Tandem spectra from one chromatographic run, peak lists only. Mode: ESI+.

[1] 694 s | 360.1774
mz;Rel. Int.
323.862;0.051
314.873;0.053
299.216;0.057
291.863;0.051
285.894;0.079
234.904;0.063
164.078;0.114
163.076;1.000
105.034;0.272
105.015;0.053

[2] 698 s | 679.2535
mz;Rel. Int.
609.376;0.071
565.131;0.094
507.991;0.073
500.853;0.068
366.136;0.228
365.135;1.000
337.099;0.185
337.018;0.066
311.846;0.068
284.871;0.066

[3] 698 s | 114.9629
mz;Rel. Int.
109.958;0.072
108.959;0.688
100.943;0.127
92.948;0.190
91.945;0.114
91.044;0.093
90.948;1.000

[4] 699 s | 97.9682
mz;Rel. Int.
96.012;0.744
87.005;1.000

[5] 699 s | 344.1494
mz;Rel. Int.
311.904;0.040
297.054;0.038
266.268;0.043
257.241;0.035
164.075;0.150
163.960;0.033
163.076;1.000
154.969;0.033
118.921;0.066
105.033;0.259

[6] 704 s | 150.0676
mz;Rel. Int.
131.999;0.084
128.019;0.061
122.021;0.058
108.986;0.084
105.035;1.000

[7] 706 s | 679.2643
mz;Rel. Int.
599.724;0.090
551.838;0.084
545.753;0.093
365.133;1.000
365.094;0.118
338.105;0.112
337.101;0.309
329.187;0.101
306.839;0.084
83.050;0.104

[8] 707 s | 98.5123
mz;Rel. Int.
96.004;0.235
87.004;1.000
86.866;0.089
80.972;0.184

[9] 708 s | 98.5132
mz;Rel. Int.
97.010;0.118
96.009;1.000
95.009;0.183
90.948;0.107
87.005;0.917
79.002;0.178
74.934;0.148

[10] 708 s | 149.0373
mz;Rel. Int.
144.981;0.117
122.023;0.117
108.962;0.073
107.966;0.082
106.911;0.060
106.032;0.098
105.034;1.000
104.016;0.205
95.048;0.155

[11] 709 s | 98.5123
mz;Rel. Int.
97.011;0.115
96.010;0.902
90.946;0.096
88.025;0.079
87.902;0.070
87.089;0.062
87.004;1.000
86.006;0.068
85.864;0.081
77.995;0.079

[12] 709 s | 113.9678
mz;Rel. Int.
108.958;0.122
100.942;0.202
91.948;0.042
90.947;1.000

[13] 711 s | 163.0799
mz;Rel. Int.
145.051;0.064
139.978;0.207
118.033;0.064
106.040;0.207
105.032;1.000
99.047;0.058
95.051;0.180
91.050;0.058

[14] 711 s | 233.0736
mz;Rel. Int.
233.078;1.000
218.071;0.135
215.021;0.099
211.939;0.143
209.068;0.139
201.917;0.070
200.055;0.060
193.929;0.074
170.914;0.080
105.035;0.159

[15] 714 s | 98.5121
mz;Rel. Int.
96.010;0.968
95.009;0.115
92.118;0.097
91.983;0.086
90.953;0.083
88.931;0.072
87.116;0.126
87.005;1.000
86.005;0.090

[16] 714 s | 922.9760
mz;Rel. Int.
790.988;0.132
789.992;1.000
678.975;0.196
677.973;0.798
565.966;0.326
453.945;0.233
431.945;0.139
321.929;0.298
250.913;0.162
247.933;0.310

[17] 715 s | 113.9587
mz;Rel. Int.
108.957;0.474
108.012;0.035
100.943;0.057
91.948;0.061
90.948;1.000

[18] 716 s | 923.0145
mz;Rel. Int.
923.015;1.000
790.992;0.111
789.991;0.635
678.977;0.114
677.975;0.454
565.965;0.228
433.946;0.121
321.929;0.154
247.934;0.116
245.933;0.087

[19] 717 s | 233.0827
mz;Rel. Int.
229.947;0.662
221.964;0.412
215.019;0.382
211.941;1.000
209.950;0.456
197.017;0.941
180.143;0.485
172.953;0.485
170.914;0.368
105.034;0.397

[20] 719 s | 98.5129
mz;Rel. Int.
97.011;0.127
96.009;1.000
88.005;0.157
87.005;0.813

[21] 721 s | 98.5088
mz;Rel. Int.
96.009;1.000
90.947;0.194
87.003;0.765
80.946;0.265

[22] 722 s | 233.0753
mz;Rel. Int.
233.078;1.000
229.857;0.083
217.096;0.062
204.916;0.052
197.010;0.124
178.999;0.038
154.945;0.055
136.967;0.045
105.034;0.252

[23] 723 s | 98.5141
mz;Rel. Int.
96.009;1.000
90.940;0.146
87.006;0.246
80.972;0.231

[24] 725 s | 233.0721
mz;Rel. Int.
216.025;0.258
215.022;0.699
211.940;0.634
209.942;0.322
209.066;1.000
209.025;0.462
188.929;0.452
188.090;0.279
180.978;0.269
156.940;0.258

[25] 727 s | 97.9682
mz;Rel. Int.
97.969;0.896
96.010;1.000
86.991;0.345
86.001;0.310
80.973;0.276

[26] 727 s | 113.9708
mz;Rel. Int.
108.956;0.370
108.017;0.117
100.943;0.143
100.922;0.070
91.951;0.076
90.948;1.000

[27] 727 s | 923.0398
mz;Rel. Int.
790.993;0.157
789.993;1.000
678.974;0.118
677.976;0.621
657.965;0.108
565.964;0.258
433.942;0.166
321.930;0.234
250.913;0.180
247.936;0.288

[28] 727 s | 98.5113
mz;Rel. Int.
96.135;0.054
96.009;1.000
95.012;0.073
90.949;0.134
87.004;0.789
86.005;0.096

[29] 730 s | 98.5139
mz;Rel. Int.
97.008;0.068
96.010;1.000
95.004;0.093
90.990;0.126
90.946;0.118
87.005;0.422
80.972;0.063
78.000;0.170

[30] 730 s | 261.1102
mz;Rel. Int.
261.112;1.000
252.886;0.059
247.091;0.084
225.115;0.103
207.907;0.071
197.055;0.066
197.010;0.059
196.932;0.074
195.044;0.079
156.996;0.066

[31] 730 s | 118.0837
mz;Rel. Int.
118.087;1.000
104.943;0.076
98.987;0.053
76.933;0.132

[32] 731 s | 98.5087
mz;Rel. Int.
96.011;0.698
87.005;1.000
86.002;0.189

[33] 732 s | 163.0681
mz;Rel. Int.
149.053;0.156
143.001;0.119
121.955;0.119
106.032;0.125
105.033;1.000
83.086;0.113
77.037;0.181

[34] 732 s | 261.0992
mz;Rel. Int.
256.000;0.867
246.913;1.000
238.935;0.533
237.042;0.533
154.920;0.666

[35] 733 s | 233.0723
mz;Rel. Int.
228.071;0.369
227.947;0.446
215.023;0.692
209.061;0.585
197.011;0.369
180.908;0.446
135.946;0.431
129.980;0.385
105.033;1.000
102.950;0.323

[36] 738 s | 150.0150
mz;Rel. Int.
150.013;0.309
144.979;0.086
130.965;0.044
122.018;0.062
117.009;0.039
109.064;0.054
106.040;0.091
105.035;1.000
95.043;0.059
77.037;0.049

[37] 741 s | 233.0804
mz;Rel. Int.
233.078;1.000
220.932;0.029
211.939;0.063
210.947;0.024
209.065;0.108
204.957;0.031
186.954;0.040
155.967;0.024
121.855;0.028
105.032;0.024

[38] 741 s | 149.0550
mz;Rel. Int.
132.996;0.119
132.004;0.076
126.973;0.073
122.022;0.096
121.039;0.099
105.033;1.000

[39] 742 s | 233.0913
mz;Rel. Int.
214.129;0.279
211.938;0.745
209.947;0.337
209.066;0.291
206.834;0.326
201.933;0.419
188.922;0.279
179.001;0.372
163.027;0.279
105.033;1.000

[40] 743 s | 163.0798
mz;Rel. Int.
163.076;1.000
145.014;0.078
139.987;0.053
139.071;0.100
128.991;0.084
119.001;0.053
118.032;0.139
116.967;0.061
105.034;0.722
95.052;0.061

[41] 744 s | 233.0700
mz;Rel. Int.
221.071;0.617
215.023;1.000
209.062;0.838
208.968;0.338
186.929;0.382
160.992;0.382
158.936;0.309
150.138;0.382
134.958;0.324
105.031;0.912

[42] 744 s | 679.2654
mz;Rel. Int.
617.403;0.063
589.922;0.083
542.132;0.056
489.684;0.063
366.140;0.180
365.131;1.000
338.106;0.140
337.105;0.502
321.031;0.065
149.059;0.052

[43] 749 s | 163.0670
mz;Rel. Int.
144.951;0.131
139.976;0.094
135.995;0.094
131.972;0.094
118.958;0.082
117.980;0.209
117.057;0.094
106.039;0.107
105.034;1.000

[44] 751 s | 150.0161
mz;Rel. Int.
150.013;0.353
146.846;0.052
145.003;0.052
144.985;0.099
131.929;0.046
128.011;0.046
108.984;0.067
106.036;0.078
105.033;1.000
94.980;0.044

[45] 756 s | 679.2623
mz;Rel. Int.
620.658;0.045
564.319;0.049
459.856;0.064
367.160;0.056
366.138;0.171
365.135;1.000
365.093;0.120
338.103;0.096
337.109;0.485
243.097;0.047

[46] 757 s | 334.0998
mz;Rel. Int.
330.840;0.042
327.048;0.035
311.059;0.027
295.001;0.026
291.887;0.026
268.965;0.027
249.110;0.026
150.063;0.172
149.061;1.000
105.034;0.120

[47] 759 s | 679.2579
mz;Rel. Int.
610.925;0.042
580.378;0.041
528.451;0.038
493.944;0.049
464.916;0.046
366.140;0.161
365.137;1.000
365.096;0.123
337.105;0.401
267.051;0.037

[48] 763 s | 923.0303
mz;Rel. Int.
790.991;0.227
789.990;1.000
677.977;0.558
657.969;0.105
565.964;0.377
545.958;0.119
433.939;0.113
321.928;0.364
319.932;0.135
247.933;0.301

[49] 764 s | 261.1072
mz;Rel. Int.
261.111;1.000
254.850;0.090
246.873;0.072
244.934;0.054
234.954;0.066
218.942;0.060
216.929;0.060
200.952;0.129
166.972;0.051
105.031;0.075

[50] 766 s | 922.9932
mz;Rel. Int.
790.991;0.249
789.992;1.000
677.977;0.757
657.962;0.107
565.963;0.380
453.951;0.238
433.944;0.126
321.928;0.234
247.931;0.177
245.936;0.123

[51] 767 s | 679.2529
mz;Rel. Int.
675.702;0.054
632.039;0.067
553.687;0.056
434.802;0.054
393.762;0.063
366.132;0.319
365.135;1.000
338.106;0.101
337.108;0.312
163.077;0.058

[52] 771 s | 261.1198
mz;Rel. Int.
252.292;0.500
244.879;0.553
237.950;0.921
226.888;0.579
201.003;1.000
180.928;0.553
158.986;0.684
128.998;0.658
105.034;0.447
77.038;0.579

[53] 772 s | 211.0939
mz;Rel. Int.
211.095;0.110
204.977;0.061
193.925;0.103
193.165;0.054
188.931;0.068
186.964;0.064
158.022;0.051
149.061;1.000
127.072;0.066
105.032;0.448

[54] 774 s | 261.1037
mz;Rel. Int.
258.954;0.673
258.859;0.490
251.078;0.470
236.940;0.490
224.246;0.592
215.021;0.449
208.844;0.531
192.955;1.000
190.962;0.490
168.107;0.633

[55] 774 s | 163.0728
mz;Rel. Int.
163.077;1.000
152.007;0.076
149.987;0.081
139.981;0.056
139.077;0.047
133.968;0.061
116.972;0.036
105.034;0.523
101.096;0.052
100.993;0.065

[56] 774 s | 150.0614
mz;Rel. Int.
150.062;0.993
140.962;0.097
138.007;0.087
135.989;0.123
132.002;0.065
121.032;0.130
106.049;0.083
105.034;1.000
104.009;0.101
77.042;0.148

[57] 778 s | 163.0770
mz;Rel. Int.
163.075;1.000
146.056;0.065
139.981;0.089
118.946;0.052
117.980;0.068
117.057;0.062
116.965;0.055
105.034;0.317

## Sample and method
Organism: Homo sapiens
Instrument: maXis
Material: feces
Dataset: Danone fermentation study
Tags: fecal, fermentation, fermented foods
